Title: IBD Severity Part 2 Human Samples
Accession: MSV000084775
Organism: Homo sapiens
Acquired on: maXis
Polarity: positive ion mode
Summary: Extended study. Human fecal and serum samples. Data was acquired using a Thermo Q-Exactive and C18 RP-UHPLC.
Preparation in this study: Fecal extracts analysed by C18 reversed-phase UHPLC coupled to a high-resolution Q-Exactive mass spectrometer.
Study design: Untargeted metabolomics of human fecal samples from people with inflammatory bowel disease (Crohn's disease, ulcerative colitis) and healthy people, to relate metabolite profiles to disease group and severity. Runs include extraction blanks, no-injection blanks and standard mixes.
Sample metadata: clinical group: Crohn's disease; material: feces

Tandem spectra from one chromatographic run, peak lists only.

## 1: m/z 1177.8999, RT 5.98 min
{339.2688 : 3; 357.2790 : 92; 358.2818 : 23; 359.2860 : 3; 375.2893 : 46; 376.2929 : 12; 393.3003 : 8; 394.3036 : 2; 767.5838 : 11; 768.5862 : 6; 785.5933 : 100; 786.5966 : 51; 787.6006 : 14; 788.6036 : 2}

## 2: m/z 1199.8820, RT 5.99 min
{413.2671 : 9; 414.2690 : 2; 415.2823 : 63; 416.2856 : 16; 417.2900 : 2; 433.2925 : 10; 434.2956 : 3; 608.4181 : 3; 608.9211 : 3; 805.5589 : 3; 807.5750 : 100; 808.5786 : 49; 809.5822 : 14; 810.5828 : 2}

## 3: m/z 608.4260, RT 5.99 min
{339.2689 : 6; 357.2788 : 100; 358.2818 : 30; 359.2869 : 3; 402.2607 : 7; 403.2683 : 6; 410.2556 : 8; 411.2643 : 14; 411.7649 : 5; 412.2719 : 9; 412.7766 : 4; 421.7780 : 3; 431.2459 : 3; 447.2418 : 4; 449.2561 : 7; 467.2648 : 3; 599.4155 : 4; 608.4199 : 13}

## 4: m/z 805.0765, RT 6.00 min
{357.2782 : 6; 413.2662 : 63; 414.2700 : 17; 415.2817 : 100; 416.2854 : 21; 417.2881 : 2; 433.2928 : 15; 434.2950 : 3; 607.4114 : 9; 607.9142 : 6; 608.4194 : 25; 608.9209 : 19; 609.4222 : 8; 609.9219 : 3}

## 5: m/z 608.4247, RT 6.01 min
{339.2688 : 6; 357.2788 : 100; 358.2825 : 28; 359.2817 : 3; 402.2613 : 11; 402.7619 : 4; 403.2690 : 7; 410.2578 : 20; 410.7602 : 9; 411.2643 : 20; 411.7677 : 10; 412.2700 : 9; 421.2768 : 4; 429.2318 : 4; 431.2468 : 4; 447.2397 : 6; 449.2554 : 5; 608.4163 : 12}

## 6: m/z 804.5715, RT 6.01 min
{357.2796 : 7; 358.2828 : 2; 408.3101 : 3; 410.2610 : 2; 411.2654 : 3; 413.2665 : 100; 414.2697 : 24; 415.2814 : 85; 416.2852 : 16; 433.2929 : 13; 434.2961 : 2; 607.4124 : 10; 607.9126 : 8; 608.4194 : 18; 608.9210 : 14; 609.4216 : 6}

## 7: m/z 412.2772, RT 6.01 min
{135.1163 : 5; 147.1165 : 4; 161.1339 : 7; 175.1468 : 5; 189.1618 : 4; 195.1379 : 4; 215.1789 : 7; 221.1527 : 4; 229.1942 : 5; 247.1702 : 6; 249.1829 : 5; 337.2514 : 7; 339.2676 : 5; 355.2637 : 16; 357.2797 : 100; 358.2831 : 27; 359.2867 : 4; 373.2754 : 6}

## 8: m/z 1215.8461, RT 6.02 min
{431.2560 : 2; 435.2476 : 2; 819.5088 : 4; 820.5120 : 4; 821.5237 : 43; 822.5296 : 27; 823.0309 : 3; 823.5413 : 100; 824.0308 : 2; 824.5424 : 44; 825.5428 : 14; 826.5389 : 3; 827.5394 : 11; 828.5453 : 3; 829.5557 : 10; 830.5570 : 2}

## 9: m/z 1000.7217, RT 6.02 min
{357.2713 : 5; 375.2906 : 3; 606.4055 : 11; 606.9100 : 8; 607.2988 : 3; 607.4124 : 68; 607.9131 : 55; 608.4191 : 100; 608.9210 : 68; 609.4230 : 35; 609.9241 : 15; 610.4200 : 4; 785.5854 : 4; 804.5657 : 7; 805.0672 : 8; 805.5685 : 7; 821.5231 : 4; 823.5375 : 3}

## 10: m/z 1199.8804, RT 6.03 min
{413.2671 : 64; 414.2704 : 16; 415.2820 : 96; 416.2866 : 23; 417.2886 : 2; 433.2917 : 14; 434.2975 : 5; 805.5595 : 17; 806.5588 : 6; 807.5757 : 100; 808.5792 : 51; 809.5798 : 14; 810.5880 : 4}

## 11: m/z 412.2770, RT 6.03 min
{95.0851 : 6; 121.0993 : 8; 147.1178 : 8; 161.1330 : 7; 163.1485 : 10; 175.1469 : 8; 215.1789 : 8; 229.1973 : 6; 243.2074 : 9; 247.1692 : 8; 275.1989 : 7; 337.2555 : 7; 339.2678 : 9; 355.2632 : 26; 356.2712 : 7; 357.2781 : 100; 358.2838 : 32; 373.2713 : 8}

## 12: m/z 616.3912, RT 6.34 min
{105.0437 : 12; 331.9523 : 12; 351.9547 : 18; 393.9734 : 20; 437.2078 : 14; 455.9780 : 13; 457.9735 : 13; 475.9928 : 35; 477.9860 : 42; 540.0059 : 100; 558.0228 : 34}

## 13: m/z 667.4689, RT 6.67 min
{250.0175 : 3; 343.1604 : 4; 343.1964 : 17; 344.2016 : 5; 345.2261 : 5; 357.2626 : 4; 361.2051 : 100; 362.2046 : 19; 369.6686 : 5; 379.2147 : 15; 380.2261 : 3; 427.1000 : 3; 463.3658 : 4}

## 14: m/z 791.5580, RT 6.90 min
{249.1893 : 2; 359.2946 : 4; 360.2950 : 3; 397.2386 : 5; 415.2524 : 35; 416.2581 : 5; 417.2622 : 2; 433.2627 : 49; 434.2667 : 12; 451.2728 : 100; 452.2761 : 28; 453.2795 : 6; 576.8868 : 2; 621.4180 : 3; 755.5221 : 3; 773.5600 : 3; 791.5500 : 84}

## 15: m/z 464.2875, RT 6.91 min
{90.9770 : 8; 165.0931 : 11; 191.1418 : 6; 231.1390 : 6; 307.1672 : 5; 359.2919 : 6; 397.2406 : 51; 398.2451 : 21; 415.2551 : 57; 416.2557 : 22; 421.2701 : 25; 422.2724 : 6; 433.2608 : 84; 434.2677 : 58; 435.2709 : 7; 451.2738 : 100; 452.2775 : 46; 453.2926 : 10}

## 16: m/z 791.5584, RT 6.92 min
{341.2858 : 3; 359.2947 : 14; 360.3000 : 4; 397.2420 : 2; 415.2523 : 28; 416.2549 : 9; 433.2621 : 48; 434.2659 : 10; 435.2682 : 4; 451.2728 : 100; 452.2760 : 28; 453.2790 : 6; 469.2805 : 2; 755.5304 : 7; 756.5345 : 4; 773.5392 : 4; 774.5445 : 2; 791.5493 : 85}

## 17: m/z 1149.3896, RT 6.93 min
{399.2871 : 100; 400.2910 : 24; 587.4353 : 22; 587.9382 : 16; 737.0594 : 5; 763.5726 : 12; 764.0759 : 9; 772.5754 : 84; 773.0778 : 77; 773.5789 : 49; 774.0825 : 20; 774.5793 : 7; 775.5851 : 57; 776.5869 : 23; 777.5945 : 6; 960.7278 : 6; 961.2219 : 7; 961.7276 : 6}

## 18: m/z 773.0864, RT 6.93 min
{357.2787 : 3; 359.2938 : 17; 360.2975 : 6; 399.2865 : 100; 400.2903 : 23; 401.2947 : 2; 557.4084 : 2; 755.5269 : 5; 756.5363 : 3}

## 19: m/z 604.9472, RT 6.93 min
{81.0688 : 5; 83.0859 : 7; 123.1156 : 5; 149.1308 : 5; 163.1477 : 7; 195.1365 : 5; 245.2263 : 4; 263.2036 : 5; 341.2856 : 7; 357.2807 : 16; 358.2810 : 4; 359.2942 : 100; 360.2979 : 28; 397.2407 : 8; 415.2520 : 18; 416.2524 : 4; 433.2623 : 19; 451.2740 : 6}

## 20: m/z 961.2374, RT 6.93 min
{359.2940 : 73; 360.2960 : 15; 399.2873 : 100; 400.2919 : 24; 557.4095 : 16; 557.9178 : 14; 566.4183 : 11; 587.4352 : 66; 587.9371 : 46; 736.5538 : 32; 737.0576 : 33; 763.5695 : 21; 764.0723 : 17; 764.5732 : 15; 772.5757 : 54; 773.0767 : 51; 773.5781 : 30; 774.0818 : 12}

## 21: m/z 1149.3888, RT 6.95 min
{359.2957 : 7; 399.2870 : 100; 400.2894 : 27; 587.4369 : 17; 587.9374 : 13; 588.4406 : 6; 763.5704 : 9; 764.0752 : 9; 772.5779 : 78; 773.0781 : 73; 773.5795 : 38; 774.0855 : 11; 774.5869 : 8; 775.5849 : 65; 776.5885 : 26; 777.5828 : 7; 961.2241 : 5; 961.7299 : 6}

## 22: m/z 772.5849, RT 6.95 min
{341.2864 : 2; 357.2791 : 3; 359.2936 : 18; 360.2979 : 5; 399.2868 : 100; 400.2894 : 21; 557.9111 : 2; 755.5278 : 6; 756.5309 : 3}

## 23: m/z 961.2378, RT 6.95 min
{357.2784 : 14; 359.2934 : 94; 360.2975 : 26; 399.2854 : 100; 400.2884 : 31; 557.4149 : 18; 557.9081 : 16; 587.4393 : 37; 587.9371 : 29; 736.5560 : 37; 737.0591 : 35; 737.5553 : 27; 763.5667 : 29; 764.0656 : 18; 772.5761 : 56; 773.0800 : 54; 773.5878 : 18; 774.0788 : 26}

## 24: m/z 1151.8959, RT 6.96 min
{359.2941 : 20; 360.2951 : 5; 399.2870 : 100; 400.2891 : 29; 401.2933 : 6; 557.4160 : 5; 558.4146 : 2; 566.4201 : 3; 736.5555 : 5; 737.0655 : 5; 737.5548 : 3; 763.5791 : 3; 772.5761 : 9; 773.0797 : 10; 773.5764 : 4; 774.0742 : 2; 775.5828 : 7; 776.5897 : 4}

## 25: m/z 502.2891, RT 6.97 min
{124.0370 : 3; 397.2403 : 21; 398.2465 : 5; 415.2513 : 62; 416.2539 : 11; 417.2610 : 4; 433.2610 : 69; 434.2665 : 22; 451.2722 : 100; 452.2780 : 30; 453.2751 : 6; 469.2970 : 3; 469.3673 : 4; 499.3773 : 10; 500.3759 : 3}

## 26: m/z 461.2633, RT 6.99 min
{81.0687 : 7; 109.0628 : 7; 121.0995 : 5; 123.1152 : 7; 131.0860 : 5; 137.0946 : 9; 163.1489 : 6; 165.0892 : 12; 397.2423 : 44; 398.2489 : 10; 415.2500 : 35; 416.2546 : 15; 433.2640 : 100; 434.2660 : 32; 451.2722 : 74; 452.2786 : 37}

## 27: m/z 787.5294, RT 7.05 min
{397.2713 : 3; 413.2360 : 13; 414.2398 : 4; 419.2561 : 1; 431.2459 : 16; 432.2566 : 4; 449.2571 : 57; 450.2643 : 10; 451.2596 : 3; 600.3823 : 2; 600.8634 : 1; 609.8914 : 1; 610.3929 : 1; 785.4649 : 3; 787.5193 : 100}

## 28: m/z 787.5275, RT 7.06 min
{399.2887 : 1; 413.2367 : 18; 414.2424 : 5; 417.2332 : 2; 419.2464 : 2; 431.2468 : 23; 432.2530 : 6; 449.2577 : 45; 450.2616 : 14; 451.2555 : 3; 452.2892 : 2; 461.0207 : 1; 507.2569 : 1; 600.3738 : 2; 600.9019 : 1; 602.3572 : 1; 785.4575 : 4; 787.5190 : 100}

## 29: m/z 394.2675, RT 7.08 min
{109.0983 : 35; 135.1157 : 33; 147.1162 : 62; 161.1293 : 41; 247.1719 : 36; 339.2659 : 79; 357.2775 : 100}

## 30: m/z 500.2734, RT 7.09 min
{93.0687 : 3; 413.2379 : 35; 414.2420 : 10; 415.2541 : 6; 431.2462 : 42; 432.2554 : 9; 433.2758 : 7; 439.2509 : 3; 449.2572 : 100; 450.2605 : 30; 451.2707 : 15; 452.2706 : 3; 497.3590 : 4}

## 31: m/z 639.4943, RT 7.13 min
{321.2101 : 11; 322.2148 : 2; 339.2209 : 68; 340.2249 : 15; 357.2317 : 100; 358.2344 : 21; 359.2353 : 3; 375.2413 : 50; 376.2448 : 7; 639.4860 : 24}

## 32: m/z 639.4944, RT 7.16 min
{321.2106 : 11; 339.2207 : 77; 340.2240 : 14; 341.2250 : 3; 357.2310 : 100; 358.2351 : 19; 359.2328 : 3; 375.2418 : 51; 376.2443 : 11; 639.4877 : 28}

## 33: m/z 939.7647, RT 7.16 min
{345.2378 : 5; 357.2334 : 7; 639.4879 : 100; 640.4906 : 44; 641.4936 : 11; 642.4971 : 2}

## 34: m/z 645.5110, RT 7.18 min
{343.2162 : 4; 345.2376 : 100; 346.2413 : 25; 346.2703 : 39; 347.2383 : 4; 347.2787 : 6; 361.2280 : 8; 642.4823 : 3}

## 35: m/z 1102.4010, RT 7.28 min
{479.3487 : 5; 481.3666 : 21; 482.3638 : 8; 644.0099 : 100; 645.0113 : 18; 1042.9818 : 3}

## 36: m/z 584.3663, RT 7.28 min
{175.0801 : 6; 259.2036 : 5; 341.6634 : 5; 445.2637 : 5; 450.3307 : 5; 481.3746 : 11; 482.3741 : 7; 543.3358 : 23; 558.0261 : 6; 559.3258 : 5; 560.3337 : 8; 561.3474 : 100; 562.3511 : 54; 579.3585 : 46; 580.3591 : 23; 581.3598 : 6}

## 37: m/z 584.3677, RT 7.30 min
{164.0850 : 5; 345.1041 : 5; 543.3281 : 9; 561.3489 : 100; 562.3428 : 40; 563.3464 : 7; 579.3544 : 34; 580.3555 : 8}

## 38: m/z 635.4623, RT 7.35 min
{321.2361 : 4; 337.1151 : 2; 337.2035 : 35; 338.2044 : 6; 343.2190 : 5; 355.2152 : 100; 356.2190 : 26; 357.2189 : 4; 359.2117 : 3; 373.2260 : 67; 374.2291 : 13; 633.3262 : 3; 633.4274 : 3; 635.4570 : 51}

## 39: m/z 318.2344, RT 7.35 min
{71.0852 : 79; 91.0559 : 58; 97.0998 : 68; 123.1167 : 86; 219.1275 : 58; 235.1169 : 63; 253.2527 : 100; 263.2313 : 62}

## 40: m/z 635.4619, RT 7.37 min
{281.1347 : 5; 337.2059 : 49; 338.2105 : 15; 343.2193 : 8; 355.2158 : 100; 356.2159 : 22; 357.2124 : 6; 373.2256 : 67; 374.2310 : 14; 377.2003 : 6; 459.1837 : 5; 633.4312 : 8; 635.4600 : 41}

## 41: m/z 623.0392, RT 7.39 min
{289.9489 : 5; 291.9371 : 5; 321.2382 : 8; 331.9548 : 6; 351.9560 : 6; 353.9578 : 4; 393.9701 : 16; 413.9759 : 12; 415.9753 : 10; 455.9886 : 18; 457.9857 : 5; 475.9960 : 14; 477.9900 : 41; 540.0056 : 100; 541.0042 : 11; 558.0151 : 33; 559.0157 : 5; 623.0310 : 94}

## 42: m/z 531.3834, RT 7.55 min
{200.9562 : 8; 251.0837 : 6; 281.1712 : 6; 531.3826 : 100}

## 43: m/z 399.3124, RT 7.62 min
{95.0850 : 5; 115.9634 : 4; 145.1000 : 4; 247.9073 : 4; 311.2903 : 11; 399.3072 : 100}

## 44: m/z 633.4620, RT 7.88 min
{199.0275 : 7; 296.8809 : 6; 455.3555 : 7; 630.2278 : 6; 631.4482 : 10; 633.4566 : 100}

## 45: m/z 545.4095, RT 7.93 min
{80.9479 : 5; 179.1075 : 6; 545.4015 : 100}

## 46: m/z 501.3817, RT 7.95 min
{387.2735 : 5; 442.2216 : 7; 501.3771 : 100}

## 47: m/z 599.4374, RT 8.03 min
{145.1026 : 2; 221.1382 : 2; 319.1948 : 32; 320.2003 : 7; 325.2079 : 3; 337.2052 : 100; 338.2092 : 16; 355.2191 : 14; 356.2102 : 4; 363.1668 : 2}

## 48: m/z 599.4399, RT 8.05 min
{298.2065 : 3; 319.1922 : 38; 320.1986 : 12; 337.2044 : 100; 338.2074 : 18; 339.2090 : 7; 341.1926 : 5; 355.2179 : 15; 383.3101 : 3; 388.2570 : 4}

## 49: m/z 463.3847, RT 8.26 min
{69.0723 : 7; 111.1179 : 12; 149.0939 : 12; 163.1154 : 7; 165.0908 : 100; 166.0940 : 13; 171.1136 : 9; 173.0966 : 7; 177.0925 : 9; 189.0908 : 10; 189.1250 : 9; 191.1063 : 17; 203.1407 : 11; 205.1208 : 29; 206.1251 : 7; 289.2083 : 7; 345.2802 : 7; 427.3508 : 12}

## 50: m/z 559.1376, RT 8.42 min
{119.0841 : 2; 223.0581 : 2; 225.0480 : 3; 287.0184 : 2; 301.0609 : 3; 301.2132 : 2; 357.0629 : 2; 543.2189 : 2; 559.1316 : 100}

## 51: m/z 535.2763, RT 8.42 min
{73.0452 : 11; 167.0490 : 4; 223.0655 : 21; 225.0446 : 12; 266.9948 : 6; 281.0510 : 12; 282.2785 : 6; 285.0087 : 25; 299.0609 : 14; 355.0708 : 42; 356.0760 : 11; 357.0608 : 4; 371.1031 : 7; 435.2492 : 8; 447.2174 : 8; 507.2799 : 14; 508.2763 : 4; 535.2692 : 100}

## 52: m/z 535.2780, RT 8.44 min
{73.0460 : 33; 91.0555 : 15; 184.8865 : 13; 207.0340 : 17; 223.0602 : 35; 225.0413 : 47; 227.0406 : 13; 266.9971 : 30; 268.9836 : 14; 281.0524 : 17; 285.0074 : 55; 286.0153 : 18; 299.0634 : 39; 300.0667 : 26; 355.0667 : 100; 356.0681 : 36; 371.1007 : 18; 507.2667 : 20}

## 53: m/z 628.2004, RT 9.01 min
{73.0468 : 17; 223.0629 : 44; 225.0415 : 37; 266.9976 : 16; 281.0488 : 11; 285.0094 : 53; 286.0123 : 16; 287.0068 : 11; 299.0594 : 45; 300.0609 : 10; 341.0201 : 11; 342.0226 : 9; 355.0700 : 100; 356.0685 : 50; 357.0630 : 37; 359.0302 : 17; 362.0208 : 11; 371.0999 : 13}

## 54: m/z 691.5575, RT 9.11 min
{244.8441 : 5; 246.1562 : 5; 265.2467 : 6; 273.1846 : 5; 355.2633 : 100; 356.2628 : 36; 373.2743 : 27}

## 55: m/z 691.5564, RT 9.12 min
{80.9474 : 5; 99.0420 : 4; 163.1484 : 4; 213.1663 : 4; 225.0767 : 4; 227.1377 : 5; 242.8443 : 4; 245.1543 : 4; 273.1840 : 4; 284.8118 : 4; 337.2522 : 10; 338.2606 : 4; 355.2644 : 100; 356.2684 : 13; 357.2660 : 4; 373.2702 : 11; 374.2733 : 4; 689.5107 : 5}

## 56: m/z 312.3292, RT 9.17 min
{83.0858 : 19; 88.0724 : 7; 97.1009 : 14; 102.0903 : 12; 110.0965 : 5; 130.1225 : 12; 145.1408 : 6; 163.1480 : 7; 312.3273 : 100}

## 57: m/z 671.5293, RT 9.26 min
{80.9487 : 4; 109.0994 : 10; 111.1224 : 7; 128.1044 : 7; 139.1487 : 6; 149.1332 : 6; 153.1279 : 5; 163.1496 : 4; 198.1859 : 6; 212.2003 : 5; 254.2553 : 9; 303.3057 : 19; 321.3141 : 21; 337.2519 : 4; 338.3400 : 100; 339.3459 : 7; 355.2725 : 13; 360.3246 : 5}

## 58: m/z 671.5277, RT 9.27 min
{95.0847 : 6; 135.1173 : 19; 184.8896 : 13; 225.2315 : 5; 303.3044 : 21; 309.2595 : 7; 319.2534 : 5; 319.2911 : 5; 321.3150 : 33; 338.3414 : 100; 355.2608 : 19; 357.2798 : 7; 360.3202 : 5; 361.3338 : 5; 617.5006 : 5; 669.5085 : 10; 669.9203 : 6}

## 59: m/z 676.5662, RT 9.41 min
{80.9452 : 4; 175.0341 : 4; 201.1612 : 6; 207.1392 : 4; 249.1782 : 4; 265.2496 : 7; 266.2580 : 4; 283.2630 : 26; 284.2687 : 6; 299.2607 : 9; 321.3168 : 9; 338.3415 : 24; 339.3507 : 10; 357.2802 : 100; 358.2820 : 31; 359.2891 : 5; 673.5003 : 4}

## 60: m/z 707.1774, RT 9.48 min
{300.0623 : 5; 301.0561 : 5; 357.0625 : 4; 607.4022 : 4; 705.5145 : 4; 707.1670 : 100}

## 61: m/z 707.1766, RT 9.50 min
{208.8882 : 1; 221.0992 : 1; 223.0633 : 1; 283.0406 : 1; 284.8125 : 1; 286.0159 : 1; 295.1452 : 1; 341.0179 : 2; 342.7726 : 1; 343.0117 : 1; 355.0712 : 1; 356.0688 : 3; 357.0686 : 5; 359.0314 : 2; 361.0236 : 2; 373.1081 : 1; 431.0861 : 3; 707.1687 : 100}

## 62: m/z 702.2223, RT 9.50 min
{73.0459 : 14; 149.0416 : 8; 167.0563 : 10; 223.0643 : 35; 225.0406 : 14; 281.0481 : 18; 299.0649 : 24; 341.0222 : 11; 342.0193 : 10; 355.0700 : 100; 356.0695 : 31; 358.0688 : 9; 359.0258 : 21; 360.0328 : 9; 371.0984 : 27; 372.1058 : 15; 373.0797 : 9; 429.0869 : 17}

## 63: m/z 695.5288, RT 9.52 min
{123.0436 : 3; 181.0884 : 2; 190.9000 : 3; 322.2488 : 2; 323.2516 : 2; 357.1739 : 2; 360.2866 : 2; 695.5239 : 100}

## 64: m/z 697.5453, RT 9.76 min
{80.9472 : 8; 190.9007 : 6; 323.2527 : 14; 324.2011 : 4; 324.2677 : 5; 342.7736 : 4; 357.2677 : 5; 360.3235 : 4; 697.5391 : 100}

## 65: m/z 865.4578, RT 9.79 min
{190.9004 : 5; 697.5413 : 100; 698.5443 : 56; 699.5466 : 16; 700.5446 : 5}

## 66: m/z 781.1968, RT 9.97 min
{223.0638 : 6; 225.0458 : 3; 297.0842 : 3; 299.0740 : 3; 300.0626 : 4; 355.0675 : 11; 356.0723 : 9; 357.0695 : 9; 358.0681 : 3; 359.0279 : 6; 360.0294 : 4; 361.0244 : 4; 371.0979 : 5; 372.1017 : 4; 373.0973 : 3; 430.0917 : 3; 431.0877 : 3; 781.1877 : 100}

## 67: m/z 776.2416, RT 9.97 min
{223.0629 : 23; 281.0502 : 10; 285.0084 : 12; 297.0831 : 18; 299.0614 : 25; 300.0599 : 10; 355.0698 : 100; 356.0691 : 28; 357.0703 : 18; 359.0269 : 19; 360.0286 : 12; 371.1017 : 42; 372.1029 : 18; 373.0887 : 13; 429.0898 : 20; 430.0907 : 13; 431.0838 : 13; 445.1248 : 12}

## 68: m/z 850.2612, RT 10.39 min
{223.0639 : 24; 281.0503 : 12; 285.0105 : 9; 297.0816 : 17; 299.0627 : 21; 355.0700 : 100; 356.0699 : 35; 357.0688 : 21; 359.0285 : 26; 360.0256 : 10; 371.0994 : 60; 372.1002 : 16; 373.0961 : 15; 429.0865 : 31; 430.0866 : 13; 431.0940 : 8; 445.1193 : 20; 446.1216 : 9}

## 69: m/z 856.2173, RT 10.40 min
{223.0606 : 10; 282.0483 : 10; 297.0847 : 18; 300.0673 : 10; 342.0212 : 9; 355.0700 : 50; 356.0703 : 28; 357.0710 : 42; 358.0698 : 13; 360.0298 : 9; 361.0249 : 9; 371.0998 : 38; 372.1035 : 23; 373.0977 : 31; 430.0908 : 13; 431.0831 : 9; 447.1196 : 16; 856.2098 : 100}

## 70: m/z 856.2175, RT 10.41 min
{223.0642 : 14; 297.0809 : 14; 299.0642 : 17; 300.0592 : 12; 301.0589 : 15; 355.0710 : 53; 356.0698 : 54; 357.0681 : 54; 359.0217 : 14; 361.0290 : 12; 371.0988 : 28; 372.1039 : 24; 373.1016 : 39; 429.0873 : 23; 430.0915 : 21; 431.0925 : 23; 447.1179 : 14; 856.2084 : 100}

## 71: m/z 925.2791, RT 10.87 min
{281.0516 : 13; 297.0834 : 10; 299.0628 : 17; 355.0700 : 74; 356.0712 : 30; 357.0699 : 19; 358.0706 : 7; 359.0296 : 23; 360.0319 : 10; 371.1012 : 100; 372.1006 : 19; 373.0967 : 11; 429.0836 : 45; 430.0884 : 23; 431.0836 : 10; 445.1201 : 21; 446.1292 : 11; 447.1168 : 7}

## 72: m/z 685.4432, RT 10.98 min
{90.9771 : 6; 158.9623 : 6; 237.1089 : 7; 252.1534 : 5; 267.1217 : 7; 307.1526 : 5; 341.1609 : 5; 449.1988 : 5; 519.2484 : 6; 683.4317 : 8; 683.5612 : 5; 685.4338 : 100}

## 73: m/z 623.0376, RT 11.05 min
{132.9865 : 6; 216.9226 : 5; 226.9484 : 8; 235.1314 : 4; 311.1246 : 5; 331.9605 : 6; 342.1230 : 5; 350.9370 : 5; 351.9487 : 5; 393.9754 : 10; 455.9905 : 7; 475.9917 : 12; 477.9879 : 27; 540.0044 : 63; 541.0065 : 9; 558.0136 : 20; 559.0250 : 6; 623.0322 : 100}

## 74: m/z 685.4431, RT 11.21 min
{685.4365 : 100}
